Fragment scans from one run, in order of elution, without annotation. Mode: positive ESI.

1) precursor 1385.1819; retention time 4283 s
large (over 20%): [736.8145 751.7090 758.7927 759.7402 762.7635 776.6536 777.7516 781.8182 782.9398 783.7483 809.9086 824.0081 1350.3264 1368.6249]

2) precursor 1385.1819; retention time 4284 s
large (over 20%): [734.7000 736.8450 748.8279 776.8698 777.9938 778.8292 780.7107 781.8347 782.8004 808.8209 1325.4690 1366.7227 1367.5309 1368.3838]

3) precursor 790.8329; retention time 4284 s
large (over 20%): [184.0728]
medium (5 to 20%): [185.0762 186.0770]
small (up to 5%): [109.1011 123.1167 124.9995 716.7999]

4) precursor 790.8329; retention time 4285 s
large (over 20%): [605.6859 755.9517 773.9404]
medium (5 to 20%): [184.0471 737.9482 755.0580 772.2181 772.9774]
small (up to 5%): [649.6520 716.9486]

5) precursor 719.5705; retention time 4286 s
large (over 20%): [351.2698]
small (up to 5%): [352.1489 700.9231 701.8507]

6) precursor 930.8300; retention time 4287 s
large (over 20%): [629.6691 631.6710 913.0421 913.9468]
medium (5 to 20%): [605.6943 606.6863 607.7008 627.6811 628.6767 630.6779 632.6846 656.7220 657.6880 895.9463]

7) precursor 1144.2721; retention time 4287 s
large (over 20%): [891.7411 892.7638 1126.2078]
medium (5 to 20%): [1044.3112 1070.1671 1084.1776 1087.2653 1088.1716 1090.1301 1101.0925 1114.3022 1125.4541 1127.2771 1134.8441]

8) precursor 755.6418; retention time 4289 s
large (over 20%): [609.8475 610.8257 737.9159]
medium (5 to 20%): [488.6683 608.7961 736.9233]
small (up to 5%): [489.5945 611.6709 614.7327 624.8036 697.7716 738.8429]

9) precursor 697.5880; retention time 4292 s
large (over 20%): [409.3711 489.4583 503.4632 580.7323 679.6972]
medium (5 to 20%): [367.3201 369.3583 421.3482 435.3954 449.4320 463.5185 475.4504 477.4370 543.5225]

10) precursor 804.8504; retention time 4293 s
large (over 20%): [184.0262 435.1694 436.2253 437.1853 769.9546 786.9119 787.9745]
medium (5 to 20%): [505.6787 538.7767 638.7406 691.8888 744.8823 746.8660 748.8042]

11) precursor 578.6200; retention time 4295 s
large (over 20%): [265.2437 548.7647 560.7039 561.7048]

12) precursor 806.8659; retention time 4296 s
large (over 20%): [184.0728]
medium (5 to 20%): [124.9995 185.0757 437.1422 438.1461 640.6693]
small (up to 5%): [109.1009 123.1163 149.0598 534.6004 788.8607]

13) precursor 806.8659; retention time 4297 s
large (over 20%): [437.2032 438.3080 771.9974 788.8971 789.9143]
medium (5 to 20%): [184.0251 392.4368 640.7805 746.6913 747.5906 748.7997 753.9058 770.8174 774.9514]

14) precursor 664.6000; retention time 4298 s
large (over 20%): [328.3551 352.3918 356.3872 495.2630 496.2672 552.3298 608.3920 646.7202]
medium (5 to 20%): [338.3752 439.2041 440.2016 551.3258 590.6416 608.6262]

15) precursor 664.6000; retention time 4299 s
large (over 20%): [369.4209 608.5405]
medium (5 to 20%): [552.4959 607.5738 646.8448 647.8156]
small (up to 5%): [629.7095 632.8661 646.1760]

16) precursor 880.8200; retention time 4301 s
large (over 20%): [577.7681 578.7271 579.6895 580.6747 581.6410 606.7120 607.6721 863.9622]
medium (5 to 20%): [552.6633 553.6465 605.7758 863.0980]
small (up to 5%): [551.6634 608.6749]

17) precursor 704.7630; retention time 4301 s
large (over 20%): [284.2640 340.3901 686.7910 687.7984]
medium (5 to 20%): [184.0364 326.3607 380.4268 563.7235 579.5699 644.7761 668.7654 669.8827 673.9397 685.8813]

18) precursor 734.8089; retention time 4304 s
large (over 20%): [715.9587 717.0569 717.8918]
medium (5 to 20%): [184.0603]
small (up to 5%): [367.2117 370.4002 536.8206 718.5635]

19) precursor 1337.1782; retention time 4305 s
large (over 20%): [681.6926 682.7720 708.8939 709.8304 710.7146 712.6617 725.7947 726.6974 732.8287 734.7147 736.8030 737.8153 753.9247 1319.3889]

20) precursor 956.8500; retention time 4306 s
large (over 20%): [654.7197 655.7034 939.0497 939.9674]
medium (5 to 20%): [606.6920 607.7268 608.7309 609.7032 653.6973 657.7281 683.7197 938.2859]
small (up to 5%): [634.7345 682.7085]

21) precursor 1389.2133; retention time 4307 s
large (over 20%): [753.8842 755.8270 762.7963 763.8428 764.8125 765.8016 779.7504 781.1808 781.8901 783.8958 785.7771 1278.4639 1330.1862 1372.6294]

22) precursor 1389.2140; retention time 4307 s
large (over 20%): [737.7958 751.8580 762.7325 764.8926 765.8677 766.9066 778.7888 780.8507 784.8884 811.8516 812.8933 1304.9283 1370.7601 1371.7050]

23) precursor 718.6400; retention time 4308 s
large (over 20%): [369.4016 370.3941 371.3969 577.5947 701.7471]
medium (5 to 20%): [351.2809 683.8019 699.9600 700.8459]
small (up to 5%): [184.1273 284.3369 521.6863 658.7748 682.8395]

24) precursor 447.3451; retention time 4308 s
large (over 20%): [141.1004 289.1305 307.2096]
medium (5 to 20%): [85.0880 99.0658 431.1879]
small (up to 5%): [149.1364 287.9345 289.7941 429.5056]

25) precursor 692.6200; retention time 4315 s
large (over 20%): [370.4154 371.3684 674.9297 675.8318]
medium (5 to 20%): [356.4280 369.3938]
small (up to 5%): [325.3421 632.8230 646.9067 656.8848 673.8790]

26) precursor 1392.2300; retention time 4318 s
large (over 20%): [739.8181 755.8782 757.8633 764.9272 765.9021 767.8184 781.8859 782.8406 783.9402 784.9933 810.0194 1332.5817 1373.6488 1374.5975]

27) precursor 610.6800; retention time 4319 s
large (over 20%): [591.9598]
medium (5 to 20%): [592.9564]

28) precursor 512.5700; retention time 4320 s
large (over 20%): [356.3872 357.3911 358.3942]
small (up to 5%): [339.3789 340.3864]

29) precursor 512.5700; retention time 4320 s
large (over 20%): [357.4368 358.3983]
medium (5 to 20%): [359.0623]

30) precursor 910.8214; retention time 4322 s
large (over 20%): [565.6503 599.6400 625.6246 626.6532 627.6482 628.6494 637.7026 653.6718 892.0831 893.1068 893.9784]
medium (5 to 20%): [600.6305 629.6674 654.7984]

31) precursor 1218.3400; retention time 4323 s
large (over 20%): [608.6680 609.6717 610.6752]
small (up to 5%): [296.3307 591.6626]

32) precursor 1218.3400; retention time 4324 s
large (over 20%): [608.8621 609.8302 610.7805]

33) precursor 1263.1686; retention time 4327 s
large (over 20%): [639.6598 652.6848 653.7206 654.5905 680.9710 681.7629 1204.3430 1246.4490]
medium (5 to 20%): [656.9046 682.9328 904.0128 1024.2428 1190.3766 1228.6354]

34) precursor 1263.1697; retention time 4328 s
large (over 20%): [638.6787 652.5891 653.7388 680.7502 1227.4225 1245.3964]
medium (5 to 20%): [624.7246 636.7115 654.7107 658.6599 666.6115 1203.4359 1231.1888 1246.2634]

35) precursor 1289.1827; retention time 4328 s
large (over 20%): [638.6998 652.7087 653.5579 666.7466 678.8269 680.7502 681.7439 682.7970 1271.2954]
medium (5 to 20%): [654.5199 679.7128 683.8173 706.7121 708.8308]

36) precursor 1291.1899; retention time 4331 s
large (over 20%): [680.7086 708.7241]
medium (5 to 20%): [681.7133 682.7719 694.7744 1273.5045]
small (up to 5%): [638.7603 652.7430 664.7701 686.5863 714.8649 715.6683 1232.3589 1274.2317]

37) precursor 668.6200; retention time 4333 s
large (over 20%): [369.3231 370.3645 371.3784 650.6631 651.7278]
medium (5 to 20%): [311.3501 632.7139]
small (up to 5%): [577.6785 578.8372 608.7531 609.9750 610.6971 637.6714 649.9431]

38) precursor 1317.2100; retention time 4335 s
large (over 20%): [680.7125 708.7313 734.7172 736.7314 1299.4161]
medium (5 to 20%): [681.7687 682.7045 692.7690 694.7090 706.6809 711.9666 712.8118 714.8871 720.7522]

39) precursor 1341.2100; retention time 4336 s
large (over 20%): [706.7125 734.7821 735.8134 736.7847 737.8143 738.8893 764.9312 765.7977 766.8303 1323.4543]
medium (5 to 20%): [708.7653 710.8329 751.8163 1223.3862]

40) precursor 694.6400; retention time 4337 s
large (over 20%): [356.3912 357.3893 630.6905]
medium (5 to 20%): [157.0166 425.9793 441.2889 449.6965 550.8185 557.8074 566.6151 580.5350 608.6664 665.6298 665.8682]

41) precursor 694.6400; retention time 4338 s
large (over 20%): [369.3768 370.4117 371.4179 677.7903]
medium (5 to 20%): [630.8118 675.9264 676.7907]
small (up to 5%): [325.3409 327.3161 566.8595 634.5740 636.6099]

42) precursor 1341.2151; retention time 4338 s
large (over 20%): [708.6033 736.6339]
medium (5 to 20%): [722.6125 734.6117]
small (up to 5%): [280.7326 340.7373 670.9304 799.4074 1008.2484 1135.1047 1159.5432 1269.9403 1298.6941 1325.0005]

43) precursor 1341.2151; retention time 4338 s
large (over 20%): [708.8204 736.7803]
medium (5 to 20%): [722.8805 734.7664 737.8134 1325.4569]
small (up to 5%): [680.7928 706.7870 708.1066 735.7616 738.7473 740.9702 765.8409 766.8639]

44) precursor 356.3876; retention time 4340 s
large (over 20%): [338.3978]
medium (5 to 20%): [339.3417]

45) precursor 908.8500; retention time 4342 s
large (over 20%): [605.7479 606.7281 607.6978 608.7007 609.7046 635.7353]
medium (5 to 20%): [578.6947 579.6913 580.6954 581.7069 634.7390 892.0045]
small (up to 5%): [633.7510 891.0574]

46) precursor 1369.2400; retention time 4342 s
large (over 20%): [736.8323 762.8337 764.7992 1351.4749]
medium (5 to 20%): [734.8130 740.8801 742.8904 760.8179 763.6494 765.8521 793.0159 1309.4728 1337.0631 1350.4957]

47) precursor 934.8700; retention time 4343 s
large (over 20%): [578.6357 579.6392 605.6898 606.6662 607.6660 632.6654 633.7271 634.7007 635.6919 660.6912 661.6866 688.7388 689.7335 917.9825]

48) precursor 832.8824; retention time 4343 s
large (over 20%): [184.0728]
medium (5 to 20%): [95.0854 185.0767 538.5847]
small (up to 5%): [97.1009 106.8930 109.1004 124.9992 165.8157 203.1374 267.2689 758.8431 765.0642 814.8882]

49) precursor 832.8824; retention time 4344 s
large (over 20%): [797.9779 815.0150 816.0363]
medium (5 to 20%): [355.0502 758.9877 779.9846 796.9305]
small (up to 5%): [184.0140 538.7691 720.1167 776.9163 799.0980 800.9852 814.1370]

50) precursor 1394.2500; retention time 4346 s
large (over 20%): [741.7841 765.7595 766.7809 767.7944 782.8275 783.7601 784.9529 788.8315 790.7620 791.8518 1334.4778 1376.5155 1377.7903]
medium (5 to 20%): [785.9178]

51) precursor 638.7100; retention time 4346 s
large (over 20%): [620.0223 638.7028]
small (up to 5%): [352.6512 620.9319]

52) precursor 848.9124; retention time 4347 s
large (over 20%): [184.0728]
medium (5 to 20%): [185.0762 549.4838 575.5007 577.5149]
small (up to 5%): [95.0855 97.1006 109.1010 123.1162 186.0782 300.3235 356.3848 682.7115 830.9128]

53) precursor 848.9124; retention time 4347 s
large (over 20%): [549.6665 551.7063 575.6736 577.6412 814.0114 831.0181 831.9821]
medium (5 to 20%): [184.1431 521.4783 603.7464 790.8280 795.9872 813.1754]
small (up to 5%): [547.6672]

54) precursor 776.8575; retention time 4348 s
large (over 20%): [759.1390 759.9371]
medium (5 to 20%): [370.4192 392.3070 758.0609]
small (up to 5%): [184.0149 356.3847 520.7144 591.5920]

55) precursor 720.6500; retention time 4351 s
large (over 20%): [184.0728]
medium (5 to 20%): [97.1010 123.1158 300.3257 352.2311 356.3866 369.3476 370.3517]
small (up to 5%): [95.0855 243.0992 338.3782 351.2263 379.4384 653.0424]

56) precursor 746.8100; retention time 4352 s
large (over 20%): [184.0727 746.8079]
small (up to 5%): [97.1011 109.1009 340.3564 605.5468 729.7798]

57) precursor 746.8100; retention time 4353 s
large (over 20%): [184.0004 605.6168 728.8065 729.8721]
medium (5 to 20%): [284.3334 326.3511 370.4045 371.3969 547.4438 606.2618 688.8428 710.9457 712.0027 714.8320]

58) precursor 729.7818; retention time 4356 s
large (over 20%): [702.9441 711.9110]
medium (5 to 20%): [365.4489 407.4921 519.7389 533.6926 547.7137 561.6938 575.7435 645.8030 659.8679 673.9268 710.9528 712.8904]

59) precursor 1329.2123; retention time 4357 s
large (over 20%): [636.8424 692.8989 693.9202 694.7069 722.7018 723.8021 724.8286 751.8017 752.7886 1311.4961]
medium (5 to 20%): [637.8555 720.7952 726.7119 750.9040]

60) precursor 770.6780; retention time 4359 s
large (over 20%): [369.3788 638.8354 639.8192 753.7700]
medium (5 to 20%): [629.6775 637.8629 752.9417]
small (up to 5%): [752.0056]

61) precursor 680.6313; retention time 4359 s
large (over 20%): [282.3145 338.3764 339.3802 356.3874 357.3907 492.5481 520.5796 590.6597]
medium (5 to 20%): [296.3303 310.3473 323.3304 324.3321 356.3057 366.4089]

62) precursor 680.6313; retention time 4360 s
large (over 20%): [338.3739 369.3635 492.6617 520.7773 590.7899 662.7239 663.7807]
medium (5 to 20%): [324.3224 522.7316 576.7382 604.7070 606.8471 620.7000 624.6595]

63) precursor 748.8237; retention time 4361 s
large (over 20%): [184.0729 300.3253 748.8285]
medium (5 to 20%): [244.2634 272.2941 356.3879]
small (up to 5%): [185.0767 268.2997 282.3155 296.3309 328.3574 338.3753 565.6433 730.8200]

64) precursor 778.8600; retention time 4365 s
large (over 20%): [761.1011 761.9487]
medium (5 to 20%): [372.4327 392.3553 743.9586 760.0707]
small (up to 5%): [370.4190 371.3964 387.4105 408.4401 409.3380 637.7056 743.2676]

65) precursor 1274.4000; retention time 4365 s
large (over 20%): [636.6993 637.7036 638.7068]
small (up to 5%): [324.3612 352.3927 619.6918]

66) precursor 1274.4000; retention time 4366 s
large (over 20%): [636.8801 637.8270 638.7877]

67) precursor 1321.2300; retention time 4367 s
large (over 20%): [680.8509 694.7754 722.8744 736.7441 737.7861 738.9146 1303.4087]
medium (5 to 20%): [682.5127 692.8240 695.6349 708.8728 709.8756 734.7314 956.3341]

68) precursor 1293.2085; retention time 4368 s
large (over 20%): [666.7610 667.8007 681.4845 682.7749 1041.9911 1258.5720 1276.4471]
medium (5 to 20%): [710.8293 733.5047 1041.1733 1042.9725 1161.7841 1259.2355 1260.1633]

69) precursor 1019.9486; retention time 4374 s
large (over 20%): [369.4229 651.7505 689.7489 731.8354 737.8972 1002.2345]
medium (5 to 20%): [649.7490 663.8389 697.8813 703.8021 717.8698 723.8213 743.9011 812.0006]

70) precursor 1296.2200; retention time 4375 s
large (over 20%): [669.7955 709.8206 735.6604 736.7161 737.8751 1044.1101 1278.4094]
medium (5 to 20%): [681.7911 692.8162 708.8411 734.7315 1043.0371 1098.4036 1236.3558]

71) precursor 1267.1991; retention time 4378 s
large (over 20%): [638.7708 639.7863 680.7999 692.5754 1207.4789 1249.3389 1250.1589]
medium (5 to 20%): [640.8058 666.7818 708.7705 1136.3019 1193.1326 1211.1884 1253.9810]

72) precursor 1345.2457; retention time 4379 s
large (over 20%): [708.7195 734.7924 736.8486 1327.4493]
medium (5 to 20%): [694.7938 695.8714 709.8276 710.7834 720.9844 722.8274 737.7800 740.8628 742.8403 762.8304]

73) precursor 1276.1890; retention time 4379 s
large (over 20%): [637.9374 638.8059 639.8074 652.5060 666.7092 694.7692 1258.6852 1259.4194 1260.3710]
medium (5 to 20%): [640.7892 667.4841 1009.3894 1224.2941 1231.8597]

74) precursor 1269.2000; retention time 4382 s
large (over 20%): [680.8182 692.8022 694.8271 708.8137 1251.4851]
medium (5 to 20%): [639.7451 640.7355 664.7079 666.7459 681.9038 736.9546 1211.2926 1250.4917 1252.3363]

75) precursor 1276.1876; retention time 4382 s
large (over 20%): [637.0721 637.8151 638.8988 639.8669 1258.4521]
medium (5 to 20%): [640.8890 666.7529 667.7963 669.7497 1223.3799 1230.3990 1232.7773 1240.9519 1259.5126]

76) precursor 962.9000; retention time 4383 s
large (over 20%): [605.6901 606.6681 607.6489 633.7362 634.7063 635.6741 660.7548 661.7200 662.7273 663.7483 688.7706 689.7586 945.0669 946.0023]

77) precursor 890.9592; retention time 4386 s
large (over 20%): [856.0870 873.0939 874.0433]
medium (5 to 20%): [589.7273 591.6586 603.7705 605.7142 606.7494 623.8142 838.0784 855.1179 872.2789]
small (up to 5%): [577.6494 617.7395]

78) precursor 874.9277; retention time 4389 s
large (over 20%): [575.6375 840.0452 857.0662 858.0277]
medium (5 to 20%): [519.6736 577.6281 601.6584 603.6208 689.7817 801.0299 822.0161 839.2948 856.1464]
small (up to 5%): [538.7001]

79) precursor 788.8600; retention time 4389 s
large (over 20%): [184.0728]
medium (5 to 20%): [788.8549]
small (up to 5%): [185.0765]

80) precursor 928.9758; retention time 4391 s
large (over 20%): [911.0319 912.0636]
medium (5 to 20%): [605.7893 607.6818 627.7609 629.7157 869.0331 871.1136 873.1235 883.1975 893.0784 894.1407 897.1873]
small (up to 5%): [604.7292]

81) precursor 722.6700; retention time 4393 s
large (over 20%): [369.4332 370.4210 371.4286 704.7806 705.6755]
medium (5 to 20%): [353.3090 354.3288 364.3607 662.7550 663.7397 664.7584 665.9458 666.9230 703.8521]

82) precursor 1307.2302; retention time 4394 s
large (over 20%): [680.6987 694.7859 695.6913 696.7527 1247.5593 1289.3738]
medium (5 to 20%): [681.6957 708.8048 709.8022 710.7443 722.7917 723.7100 1271.6326 1290.2896]

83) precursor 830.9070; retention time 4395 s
large (over 20%): [732.9072 795.9965 812.9814 814.0332]
medium (5 to 20%): [184.0640 546.8171 574.7527 689.8683 771.0867 772.9656 775.0409 789.0555 795.0170 799.0409]

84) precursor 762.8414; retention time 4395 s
large (over 20%): [184.0729 762.8475]
medium (5 to 20%): [185.0765]
small (up to 5%): [124.9997 186.0772 300.3255 356.3878 506.5660]

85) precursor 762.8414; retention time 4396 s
large (over 20%): [184.0006 300.3209 590.7328 744.8279 745.8813]
medium (5 to 20%): [184.9940 356.4320 378.3457 506.4375 507.4013 524.6412 577.6108 608.7306 716.8220]

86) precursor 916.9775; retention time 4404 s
large (over 20%): [882.0774 899.0952 900.0748]
medium (5 to 20%): [864.1244]
small (up to 5%): [592.7971 843.0930 881.0859 898.2057]

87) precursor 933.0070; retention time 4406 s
large (over 20%): [577.6035 605.6803 633.7086 659.7669 898.1078 915.2440 916.1230]
medium (5 to 20%): [603.5636 631.8112 635.7251 661.8459 687.7622 858.1750 880.1410]

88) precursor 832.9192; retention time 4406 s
large (over 20%): [815.0817 816.0505]
medium (5 to 20%): [355.0593 520.7060 576.7583 590.7763 772.8507 797.9806]

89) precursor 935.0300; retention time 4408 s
large (over 20%): [917.1632]
medium (5 to 20%): [605.6993 633.7654 635.7324 661.7579 663.7891 899.1683 900.1740 916.2709 918.1837]
small (up to 5%): [549.5959 577.6802 579.7192 607.7300]

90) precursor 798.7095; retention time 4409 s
large (over 20%): [369.3664 474.5543 530.6931 558.7894 666.8792 667.8964 769.0839 780.8171 781.8048]
medium (5 to 20%): [516.7230 518.7509 544.7837 738.8280 740.9359]

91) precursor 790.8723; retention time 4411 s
large (over 20%): [592.7588 605.7938 773.0454 773.9822]
medium (5 to 20%): [184.0711 534.8397 535.7526 772.1166]
small (up to 5%): [426.4895 649.5968 730.7395 744.9922 746.8944 755.9818]

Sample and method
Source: Homo sapiens
MS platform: LTQ Orbitrap Velos
Time: 24 h
Method: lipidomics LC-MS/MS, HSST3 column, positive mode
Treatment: icMERS-CoV infection
Material: primary lung fibroblasts
Title: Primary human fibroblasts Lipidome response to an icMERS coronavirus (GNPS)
